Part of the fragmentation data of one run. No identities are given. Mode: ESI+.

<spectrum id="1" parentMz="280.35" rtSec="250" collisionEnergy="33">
<mz>90.92 104.99 116.95 118.02 156.03 192.10 204.90 233.19 234.23 235.27</mz>
<intensity>82 84 101 89 77 82 167 122 999 73</intensity>
</spectrum>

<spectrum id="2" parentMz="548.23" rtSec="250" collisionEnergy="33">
<mz>369.23 385.26 414.06 529.54 530.54 531.21</mz>
<intensity>17 32 33 20 205 999</intensity>
</spectrum>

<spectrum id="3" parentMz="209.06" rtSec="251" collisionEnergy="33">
<mz>108.87 123.11 133.27 134.22 135.04 152.88 163.02 173.11 175.93 191.09</mz>
<intensity>282 57 14 36 120 120 44 73 17 999</intensity>
</spectrum>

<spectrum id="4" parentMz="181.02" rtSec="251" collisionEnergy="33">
<mz>132.04 133.04 134.02 135.07 148.99 151.94 160.88 162.05 163.07 164.05</mz>
<intensity>64 726 999 187 47 16 26 57 444 26</intensity>
</spectrum>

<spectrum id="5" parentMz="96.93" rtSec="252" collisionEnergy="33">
<mz>69.01 96.84</mz>
<intensity>14 999</intensity>
</spectrum>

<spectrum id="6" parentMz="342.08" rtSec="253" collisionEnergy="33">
<mz>193.14 325.17</mz>
<intensity>11 999</intensity>
</spectrum>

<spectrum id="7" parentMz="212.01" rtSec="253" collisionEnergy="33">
<mz>195.06</mz>
<intensity>999</intensity>
</spectrum>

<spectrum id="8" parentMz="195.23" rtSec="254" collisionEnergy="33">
<mz>133.10 134.06 135.04</mz>
<intensity>104 999 274</intensity>
</spectrum>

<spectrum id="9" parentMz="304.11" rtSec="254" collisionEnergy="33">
<mz>111.00 199.07 270.96 272.08 285.31 286.21 286.84 288.31</mz>
<intensity>29 180 13 10 62 105 999 20</intensity>
</spectrum>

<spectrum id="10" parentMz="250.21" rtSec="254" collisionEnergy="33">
<mz>186.88 214.25 214.87 222.07 231.39 232.87</mz>
<intensity>24 101 303 12 19 999</intensity>
</spectrum>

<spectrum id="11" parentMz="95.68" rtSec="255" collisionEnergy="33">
<mz>94.86 95.89</mz>
<intensity>461 999</intensity>
</spectrum>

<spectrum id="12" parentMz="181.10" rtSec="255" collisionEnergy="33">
<mz>132.09 132.94 133.96 135.02 148.36 149.00 161.15 162.08 163.06 164.03</mz>
<intensity>75 707 999 236 15 56 23 65 351 30</intensity>
</spectrum>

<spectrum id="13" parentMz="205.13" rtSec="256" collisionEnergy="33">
<mz>115.96 148.97 159.03 168.99 170.01 172.98 174.11 186.05 187.09 187.92</mz>
<intensity>58 96 14 103 290 20 25 532 999 68</intensity>
</spectrum>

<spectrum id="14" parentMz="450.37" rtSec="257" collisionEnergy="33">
<mz>433.33</mz>
<intensity>999</intensity>
</spectrum>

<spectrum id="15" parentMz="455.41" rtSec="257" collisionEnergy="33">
<mz>293.29 309.22 311.16 327.31 328.38 367.23 385.59 411.33 412.23 437.24</mz>
<intensity>49 73 98 999 150 221 102 407 71 147</intensity>
</spectrum>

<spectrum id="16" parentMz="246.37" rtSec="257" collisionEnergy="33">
<mz>87.93 101.86 105.99 184.14 202.19 228.18 229.27</mz>
<intensity>135 124 169 12 51 999 182</intensity>
</spectrum>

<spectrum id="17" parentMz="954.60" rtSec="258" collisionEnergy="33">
<mz>627.44 639.43 669.52 760.45 791.67 792.52 793.54 831.59 922.63 923.71</mz>
<intensity>114 82 72 101 137 999 163 168 90 43</intensity>
</spectrum>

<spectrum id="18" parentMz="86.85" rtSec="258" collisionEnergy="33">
<mz>57.02 59.06 68.96 86.82</mz>
<intensity>2 1 12 999</intensity>
</spectrum>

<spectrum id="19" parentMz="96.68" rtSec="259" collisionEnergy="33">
<mz>68.99 96.96</mz>
<intensity>14 999</intensity>
</spectrum>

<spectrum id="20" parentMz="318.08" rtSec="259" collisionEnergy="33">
<mz>144.85 167.04 184.96 247.26 265.02 283.14 285.11 289.33 299.07 300.21</mz>
<intensity>40 59 770 614 894 999 30 32 59 69</intensity>
</spectrum>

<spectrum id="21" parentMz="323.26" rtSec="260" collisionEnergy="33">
<mz>207.15 225.17 253.16 276.03 277.19 287.11 291.15 304.64 305.34 306.38</mz>
<intensity>223 39 276 55 39 102 240 133 999 168</intensity>
</spectrum>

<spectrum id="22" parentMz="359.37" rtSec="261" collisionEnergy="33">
<mz>312.27 313.29 314.26 315.31 316.28 317.24 318.21 341.43</mz>
<intensity>85 999 128 11 54 236 36 12</intensity>
</spectrum>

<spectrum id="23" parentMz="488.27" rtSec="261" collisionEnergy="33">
<mz>148.86 166.95 204.94 223.09 434.81 453.18 469.66 470.64</mz>
<intensity>390 45 14 999 40 23 16 52</intensity>
</spectrum>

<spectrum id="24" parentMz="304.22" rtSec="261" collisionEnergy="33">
<mz>110.98 134.04 135.19 136.12 177.11 199.08 259.24 285.25 286.78</mz>
<intensity>15 41 106 19 29 170 11 50 999</intensity>
</spectrum>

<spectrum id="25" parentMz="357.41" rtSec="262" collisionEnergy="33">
<mz>185.07 195.06 310.29 311.40 312.26 316.28 321.21 338.49 339.30 340.25</mz>
<intensity>493 406 132 557 999 274 118 259 685 250</intensity>
</spectrum>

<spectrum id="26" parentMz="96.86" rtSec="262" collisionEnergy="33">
<mz>95.88 96.83</mz>
<intensity>999 651</intensity>
</spectrum>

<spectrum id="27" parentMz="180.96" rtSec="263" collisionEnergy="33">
<mz>132.15 132.96 134.02 135.03 148.11 148.90 160.97 161.99 163.06 164.11</mz>
<intensity>104 660 999 188 18 64 25 60 568 29</intensity>
</spectrum>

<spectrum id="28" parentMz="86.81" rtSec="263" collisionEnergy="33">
<mz>85.89 86.85</mz>
<intensity>526 999</intensity>
</spectrum>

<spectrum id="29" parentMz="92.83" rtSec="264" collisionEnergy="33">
<mz>60.84 63.94 92.87</mz>
<intensity>196 15 999</intensity>
</spectrum>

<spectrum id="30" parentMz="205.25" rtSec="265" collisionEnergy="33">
<mz>149.04 158.97 167.99 168.97 169.96 172.88 173.95 186.04 187.06 188.04</mz>
<intensity>85 13 13 75 306 27 25 407 999 68</intensity>
</spectrum>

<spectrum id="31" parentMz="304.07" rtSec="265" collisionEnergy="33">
<mz>110.97 199.10 258.33 269.30 271.33 284.54 285.30 286.79</mz>
<intensity>16 182 13 12 19 14 70 999</intensity>
</spectrum>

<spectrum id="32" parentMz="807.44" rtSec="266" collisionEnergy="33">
<mz>448.50 490.43 492.42 522.27 595.54 613.42 645.32 652.37 684.47 775.43</mz>
<intensity>12 21 28 62 13 416 999 45 178 519</intensity>
</spectrum>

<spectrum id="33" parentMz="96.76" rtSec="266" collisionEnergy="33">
<mz>95.85 96.94</mz>
<intensity>999 525</intensity>
</spectrum>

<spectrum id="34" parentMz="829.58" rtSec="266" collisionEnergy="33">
<mz>675.58 676.55 753.50 754.62 797.43 798.50</mz>
<intensity>18 19 23 16 999 372</intensity>
</spectrum>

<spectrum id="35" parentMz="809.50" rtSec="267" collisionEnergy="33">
<mz>613.42 614.45 615.40 645.35 646.36 653.44 685.50 775.56 776.47 777.49</mz>
<intensity>194 245 56 154 195 41 55 677 999 249</intensity>
</spectrum>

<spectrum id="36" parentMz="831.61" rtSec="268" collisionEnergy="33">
<mz>669.44 697.62 754.60 798.53 799.55 800.64</mz>
<intensity>10 27 13 999 264 46</intensity>
</spectrum>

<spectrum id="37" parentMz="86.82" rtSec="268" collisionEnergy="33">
<mz>68.94 86.92</mz>
<intensity>13 999</intensity>
</spectrum>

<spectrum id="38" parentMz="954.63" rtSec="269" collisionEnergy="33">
<mz>627.33 639.49 669.35 760.40 761.55 774.57 792.48 793.52 831.59 922.66</mz>
<intensity>79 91 81 85 23 21 999 126 116 53</intensity>
</spectrum>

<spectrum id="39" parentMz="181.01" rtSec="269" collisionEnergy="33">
<mz>132.14 133.07 134.05 135.00 148.91 161.03 162.19 163.06 164.15 179.12</mz>
<intensity>106 754 999 223 54 24 51 404 26 12</intensity>
</spectrum>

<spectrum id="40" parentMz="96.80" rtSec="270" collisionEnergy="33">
<mz>95.88 96.94</mz>
<intensity>999 694</intensity>
</spectrum>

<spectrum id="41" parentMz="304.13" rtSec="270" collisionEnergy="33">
<mz>111.08 199.05 257.35 267.20 269.24 271.10 272.00 285.26 286.38 286.99</mz>
<intensity>24 225 14 18 17 12 12 107 228 999</intensity>
</spectrum>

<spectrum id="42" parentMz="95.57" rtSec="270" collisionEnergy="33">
<mz>94.93 95.91</mz>
<intensity>402 999</intensity>
</spectrum>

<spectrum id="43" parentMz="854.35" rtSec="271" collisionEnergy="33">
<mz>441.46 459.46 477.42 495.47 585.50 603.59 621.35 639.42 783.64 822.59</mz>
<intensity>106 999 917 250 277 494 520 679 242 112</intensity>
</spectrum>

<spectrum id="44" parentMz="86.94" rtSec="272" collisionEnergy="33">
<mz>68.88 86.84</mz>
<intensity>15 999</intensity>
</spectrum>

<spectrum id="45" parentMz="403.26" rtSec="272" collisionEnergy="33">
<mz>190.11 216.17 234.13 313.22 357.31 358.35 359.26 384.33 385.20 386.22</mz>
<intensity>193 85 690 191 684 161 282 172 999 175</intensity>
</spectrum>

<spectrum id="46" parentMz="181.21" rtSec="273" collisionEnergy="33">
<mz>132.17 132.97 133.99 135.03 136.01 148.91 160.89 162.05 163.08 164.10</mz>
<intensity>83 671 999 265 18 86 30 52 319 51</intensity>
</spectrum>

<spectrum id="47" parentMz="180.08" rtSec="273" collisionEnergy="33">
<mz>132.01 133.08 134.11 135.04 147.91 151.02 160.96 162.17 162.94 180.16</mz>
<intensity>263 905 723 136 39 55 101 131 999 27</intensity>
</spectrum>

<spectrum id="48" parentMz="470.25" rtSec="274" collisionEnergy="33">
<mz>453.37</mz>
<intensity>999</intensity>
</spectrum>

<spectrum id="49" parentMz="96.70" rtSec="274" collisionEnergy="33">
<mz>95.90 96.91</mz>
<intensity>999 611</intensity>
</spectrum>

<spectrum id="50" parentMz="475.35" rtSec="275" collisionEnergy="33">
<mz>309.11 347.08 383.47 405.31 431.29 432.37 444.50 455.89 457.43 458.32</mz>
<intensity>120 475 107 364 282 83 87 108 999 195</intensity>
</spectrum>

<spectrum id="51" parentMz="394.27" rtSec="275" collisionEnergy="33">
<mz>191.13 209.08 341.16 376.29 377.02</mz>
<intensity>115 973 11 54 999</intensity>
</spectrum>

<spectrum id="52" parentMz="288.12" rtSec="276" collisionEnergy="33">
<mz>191.05 199.07 217.07 225.11 235.21 252.51 253.13 269.25 270.08 271.07</mz>
<intensity>45 78 38 40 35 292 999 203 247 74</intensity>
</spectrum>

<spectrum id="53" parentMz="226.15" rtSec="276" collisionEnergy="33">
<mz>209.10</mz>
<intensity>999</intensity>
</spectrum>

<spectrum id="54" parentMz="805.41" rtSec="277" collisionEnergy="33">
<mz>611.39 641.59 642.79 643.41 773.60</mz>
<intensity>113 41 119 999 23</intensity>
</spectrum>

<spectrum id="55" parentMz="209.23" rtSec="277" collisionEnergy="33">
<mz>132.90 133.91 134.97 135.92</mz>
<intensity>308 999 542 92</intensity>
</spectrum>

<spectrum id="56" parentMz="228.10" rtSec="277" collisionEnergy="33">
<mz>210.12 211.17</mz>
<intensity>999 39</intensity>
</spectrum>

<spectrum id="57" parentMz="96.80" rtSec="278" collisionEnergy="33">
<mz>95.90 96.90</mz>
<intensity>999 799</intensity>
</spectrum>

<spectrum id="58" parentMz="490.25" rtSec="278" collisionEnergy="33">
<mz>473.32</mz>
<intensity>999</intensity>
</spectrum>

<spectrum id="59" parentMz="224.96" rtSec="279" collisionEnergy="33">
<mz>104.96 165.06 177.92 179.05 192.09 193.13 197.17 206.20 207.08 208.21</mz>
<intensity>135 274 292 159 378 114 146 332 999 201</intensity>
</spectrum>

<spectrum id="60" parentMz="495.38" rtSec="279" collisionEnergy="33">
<mz>255.27 327.37 328.39 420.33 421.56 448.65 459.06 476.44 477.46 478.42</mz>
<intensity>277 999 307 224 250 380 230 681 908 610</intensity>
</spectrum>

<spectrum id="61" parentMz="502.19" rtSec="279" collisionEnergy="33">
<mz>203.15 213.27 227.33 259.29 269.36 287.16 413.30 431.41 449.36 484.11</mz>
<intensity>67 88 61 146 941 999 70 193 588 267</intensity>
</spectrum>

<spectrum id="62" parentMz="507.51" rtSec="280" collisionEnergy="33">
<mz>201.07 202.90 204.09 309.39 327.35 328.31 329.37 330.31 489.62 490.49</mz>
<intensity>139 999 38 29 536 51 297 47 42 18</intensity>
</spectrum>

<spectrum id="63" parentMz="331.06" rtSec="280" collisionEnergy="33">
<mz>257.31 284.29 285.16 295.33 297.65 298.31 299.35 312.52 313.39 314.28</mz>
<intensity>241 90 82 225 60 55 107 418 999 407</intensity>
</spectrum>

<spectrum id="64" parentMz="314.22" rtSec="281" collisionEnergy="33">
<mz>133.11 134.06 135.05 191.99 193.05 193.95 281.38 282.27 296.26</mz>
<intensity>67 365 518 999 384 33 15 29 13</intensity>
</spectrum>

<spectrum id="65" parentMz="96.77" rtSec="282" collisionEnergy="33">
<mz>68.88 96.91</mz>
<intensity>9 999</intensity>
</spectrum>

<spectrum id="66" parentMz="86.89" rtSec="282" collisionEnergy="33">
<mz>69.00 86.83</mz>
<intensity>20 999</intensity>
</spectrum>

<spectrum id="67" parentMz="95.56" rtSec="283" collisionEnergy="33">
<mz>94.99 95.80</mz>
<intensity>579 999</intensity>
</spectrum>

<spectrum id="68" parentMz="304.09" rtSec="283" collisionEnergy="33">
<mz>111.07 198.56 199.21 219.14 247.11 257.17 267.25 285.24 286.16 286.94</mz>
<intensity>20 16 178 16 25 19 25 107 129 999</intensity>
</spectrum>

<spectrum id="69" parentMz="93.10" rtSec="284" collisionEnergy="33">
<mz>60.88 75.17 90.99 92.88</mz>
<intensity>579 29 14 999</intensity>
</spectrum>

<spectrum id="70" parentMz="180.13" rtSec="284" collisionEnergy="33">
<mz>132.07 133.03 134.07 134.99 147.92 151.03 161.03 162.17 163.05 180.10</mz>
<intensity>231 945 982 164 45 65 77 119 999 33</intensity>
</spectrum>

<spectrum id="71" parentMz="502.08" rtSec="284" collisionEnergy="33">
<mz>229.17 269.26 287.26 305.12 431.21 449.50 467.18 483.50 484.29 485.02</mz>
<intensity>62 378 999 167 55 82 111 104 74 53</intensity>
</spectrum>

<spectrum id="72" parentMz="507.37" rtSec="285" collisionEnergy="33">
<mz>202.96 309.44 327.25 328.32 329.29 330.30 460.34 461.55 489.54 490.60</mz>
<intensity>188 79 999 184 320 52 67 47 193 56</intensity>
</spectrum>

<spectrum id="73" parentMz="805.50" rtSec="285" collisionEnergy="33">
<mz>325.26 487.48 490.58 610.39 611.38 643.26 755.57 771.87 772.71 773.42</mz>
<intensity>17 20 27 21 782 999 15 19 118 914</intensity>
</spectrum>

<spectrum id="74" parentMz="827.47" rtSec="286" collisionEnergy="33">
<mz>541.43 751.52 793.55 794.62 795.55 796.53</mz>
<intensity>41 11 18 46 999 338</intensity>
</spectrum>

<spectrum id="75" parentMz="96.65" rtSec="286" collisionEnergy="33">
<mz>68.97 96.89</mz>
<intensity>6 999</intensity>
</spectrum>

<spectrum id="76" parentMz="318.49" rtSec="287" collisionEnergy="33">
<mz>256.27 257.30 300.34 301.45</mz>
<intensity>999 178 109 23</intensity>
</spectrum>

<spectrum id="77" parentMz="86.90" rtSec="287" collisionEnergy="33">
<mz>68.97 86.88</mz>
<intensity>17 999</intensity>
</spectrum>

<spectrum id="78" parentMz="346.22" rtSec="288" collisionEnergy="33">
<mz>154.99 172.85 195.20 213.02 275.19 293.22 311.01 327.40 328.29 329.25</mz>
<intensity>275 999 33 170 467 659 550 32 46 49</intensity>
</spectrum>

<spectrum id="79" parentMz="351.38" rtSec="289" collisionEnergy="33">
<mz>235.20 236.11 253.23 254.35 263.00 281.32 282.27 315.17 333.30 334.37</mz>
<intensity>366 38 158 17 15 555 68 90 999 165</intensity>
</spectrum>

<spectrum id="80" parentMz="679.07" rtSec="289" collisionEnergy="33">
<mz>315.37 333.24 351.35 514.49 516.40 517.32 563.36 643.68 660.53 661.51</mz>
<intensity>133 130 999 57 39 40 57 51 42 138</intensity>
</spectrum>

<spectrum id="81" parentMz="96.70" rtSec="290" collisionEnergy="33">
<mz>95.93 96.99</mz>
<intensity>999 547</intensity>
</spectrum>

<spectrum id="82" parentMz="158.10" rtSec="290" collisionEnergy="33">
<mz>56.91 90.92 101.95 103.07 116.12 124.90 138.94 139.98 140.95 158.11</mz>
<intensity>25 15 701 28 41 13 45 16 17 999</intensity>
</spectrum>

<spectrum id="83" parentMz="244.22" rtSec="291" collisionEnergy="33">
<mz>226.20</mz>
<intensity>999</intensity>
</spectrum>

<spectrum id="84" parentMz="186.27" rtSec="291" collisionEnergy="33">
<mz>56.86 70.95 71.90 84.96 98.90 109.81 112.92 167.01 168.18 169.10</mz>
<intensity>679 999 48 580 84 42 38 98 95 213</intensity>
</spectrum>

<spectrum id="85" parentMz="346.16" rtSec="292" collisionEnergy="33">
<mz>155.07 172.95 213.01 275.20 293.23 310.45 311.13 327.21 328.34 329.18</mz>
<intensity>266 993 505 609 999 138 681 78 118 79</intensity>
</spectrum>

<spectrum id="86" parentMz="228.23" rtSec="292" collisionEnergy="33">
<mz>94.93 96.92 109.03 151.10 159.00 175.13 193.05 194.15 210.26 211.21</mz>
<intensity>41 32 37 39 33 567 999 33 354 776</intensity>
</spectrum>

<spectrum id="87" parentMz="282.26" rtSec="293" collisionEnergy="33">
<mz>203.12 250.22 251.24</mz>
<intensity>12 999 98</intensity>
</spectrum>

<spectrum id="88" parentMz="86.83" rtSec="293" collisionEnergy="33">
<mz>68.82 86.92</mz>
<intensity>12 999</intensity>
</spectrum>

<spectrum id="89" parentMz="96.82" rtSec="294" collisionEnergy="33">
<mz>95.83 96.97</mz>
<intensity>999 474</intensity>
</spectrum>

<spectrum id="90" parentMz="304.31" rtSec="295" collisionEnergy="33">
<mz>90.92 122.10 177.17 199.00 212.28 213.37 267.35 285.23 286.10 286.85</mz>
<intensity>66 48 47 162 619 75 90 488 122 999</intensity>
</spectrum>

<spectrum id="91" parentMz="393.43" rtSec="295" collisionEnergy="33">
<mz>148.96 361.41 362.37 375.35</mz>
<intensity>11 999 205 12</intensity>
</spectrum>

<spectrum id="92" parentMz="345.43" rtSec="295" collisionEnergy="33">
<mz>211.28 212.36 261.32 272.83 291.35 303.44 309.18 326.24 327.29 328.30</mz>
<intensity>140 49 62 57 141 48 305 79 999 303</intensity>
</spectrum>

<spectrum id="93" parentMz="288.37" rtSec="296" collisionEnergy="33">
<mz>106.03 203.12 213.11 227.22 229.32 243.08 245.25 269.32 270.38 271.37</mz>
<intensity>104 77 108 81 255 75 75 999 923 163</intensity>
</spectrum>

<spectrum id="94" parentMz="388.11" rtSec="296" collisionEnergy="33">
<mz>241.04 269.12 287.28 341.31 349.39 351.54 352.32 369.22 370.27 371.23</mz>
<intensity>193 175 275 224 265 484 176 999 381 759</intensity>
</spectrum>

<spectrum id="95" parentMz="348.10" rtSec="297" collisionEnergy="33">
<mz>155.03 172.87 195.08 212.96 277.22 295.24 313.00 330.31</mz>
<intensity>29 115 166 999 17 227 150 12</intensity>
</spectrum>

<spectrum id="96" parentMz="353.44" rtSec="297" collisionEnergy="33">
<mz>195.05 235.07 236.14 253.29 317.33 318.34 325.26 326.25 335.29 336.45</mz>
<intensity>16 248 28 93 39 21 122 24 999 161</intensity>
</spectrum>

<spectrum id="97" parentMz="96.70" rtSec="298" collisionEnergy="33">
<mz>68.90 97.03</mz>
<intensity>8 999</intensity>
</spectrum>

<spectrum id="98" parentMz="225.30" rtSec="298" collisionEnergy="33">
<mz>82.92 100.01 101.09 143.11 207.02</mz>
<intensity>30 999 59 67 33</intensity>
</spectrum>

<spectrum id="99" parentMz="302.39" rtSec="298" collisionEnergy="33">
<mz>87.94 101.95 106.03 240.26 245.10 258.28 284.39 285.38</mz>
<intensity>25 65 80 11 16 51 999 209</intensity>
</spectrum>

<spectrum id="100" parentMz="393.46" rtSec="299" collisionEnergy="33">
<mz>361.37 362.37</mz>
<intensity>999 186</intensity>
</spectrum>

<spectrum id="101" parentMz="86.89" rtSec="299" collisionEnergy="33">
<mz>69.05 86.87</mz>
<intensity>18 999</intensity>
</spectrum>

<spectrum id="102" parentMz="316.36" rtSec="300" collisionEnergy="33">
<mz>105.92 106.91 256.46 261.26 263.35 280.29 281.17 297.27 298.42 299.44</mz>
<intensity>999 50 35 16 15 216 30 19 789 157</intensity>
</spectrum>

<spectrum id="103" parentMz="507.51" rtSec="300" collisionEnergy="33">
<mz>203.04 327.32 328.28 329.36 330.40 475.66 489.25</mz>
<intensity>68 999 200 188 39 11 14</intensity>
</spectrum>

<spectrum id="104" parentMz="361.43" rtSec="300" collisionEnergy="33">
<mz>219.19 220.16 246.17 291.36 298.31 315.44 325.25 342.33 343.32 344.48</mz>
<intensity>999 99 12 15 36 44 21 27 599 117</intensity>
</spectrum>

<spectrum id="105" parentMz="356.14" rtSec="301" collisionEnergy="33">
<mz>161.23 195.01 197.14 285.16 303.32 320.64 321.40 337.51 338.20 339.14</mz>
<intensity>73 117 999 31 173 73 164 130 526 24</intensity>
</spectrum>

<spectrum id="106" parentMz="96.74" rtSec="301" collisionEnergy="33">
<mz>95.96 96.95</mz>
<intensity>999 354</intensity>
</spectrum>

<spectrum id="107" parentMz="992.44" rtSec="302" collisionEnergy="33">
<mz>488.27 602.20 715.46 716.58 784.64 853.70 902.88 903.64 936.21 972.72</mz>
<intensity>166 105 999 242 120 117 541 251 136 166</intensity>
</spectrum>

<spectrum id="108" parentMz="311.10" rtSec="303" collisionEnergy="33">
<mz>237.08 255.19 293.09</mz>
<intensity>327 468 999</intensity>
</spectrum>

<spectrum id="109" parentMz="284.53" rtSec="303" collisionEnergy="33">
<mz>197.12 211.27 216.95 223.07 227.37 248.83 253.21 265.27 266.16 267.25</mz>
<intensity>172 148 182 152 295 144 199 314 450 999</intensity>
</spectrum>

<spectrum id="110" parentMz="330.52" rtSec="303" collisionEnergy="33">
<mz>102.04 106.07 268.30 276.28 286.38 293.70 294.33 295.23 312.33 313.50</mz>
<intensity>29 50 31 61 56 83 190 44 999 239</intensity>
</spectrum>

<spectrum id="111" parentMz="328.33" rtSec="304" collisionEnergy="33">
<mz>239.23 257.39 275.20 293.20 309.36 310.31 311.16</mz>
<intensity>14 37 616 999 25 30 24</intensity>
</spectrum>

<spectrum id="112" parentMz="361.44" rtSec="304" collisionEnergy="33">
<mz>219.10 220.04 227.07 245.23 289.42 315.29 325.37 342.69 343.31 344.40</mz>
<intensity>999 115 22 22 38 53 46 77 524 110</intensity>
</spectrum>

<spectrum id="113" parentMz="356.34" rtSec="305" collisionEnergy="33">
<mz>195.15 197.07 303.36 312.36 320.58 321.40 323.30 337.74 338.52 339.49</mz>
<intensity>138 493 122 78 55 108 89 383 999 333</intensity>
</spectrum>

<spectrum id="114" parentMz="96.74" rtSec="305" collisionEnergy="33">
<mz>95.87 97.00</mz>
<intensity>999 303</intensity>
</spectrum>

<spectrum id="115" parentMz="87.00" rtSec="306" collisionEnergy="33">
<mz>68.91 86.89</mz>
<intensity>11 999</intensity>
</spectrum>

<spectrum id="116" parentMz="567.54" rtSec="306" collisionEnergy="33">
<mz>185.11 277.39 291.32 343.25 411.49 427.42 475.32 531.59 549.01 549.65</mz>
<intensity>172 185 200 184 420 286 230 184 253 999</intensity>
</spectrum>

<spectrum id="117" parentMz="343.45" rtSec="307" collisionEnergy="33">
<mz>189.00 220.18 221.20 259.11 284.46 307.36 311.32 324.72 325.35 326.57</mz>
<intensity>313 173 134 101 159 109 112 315 999 292</intensity>
</spectrum>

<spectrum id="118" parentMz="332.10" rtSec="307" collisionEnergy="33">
<mz>149.03 313.42 314.88</mz>
<intensity>126 38 999</intensity>
</spectrum>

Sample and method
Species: Nicotiana tabacum
Sample: strain: White Burley; material: leaf; method: LC-MS positive ion mode, Thermo LTQ
Project: M-CMV infected Nicotiana tabacum
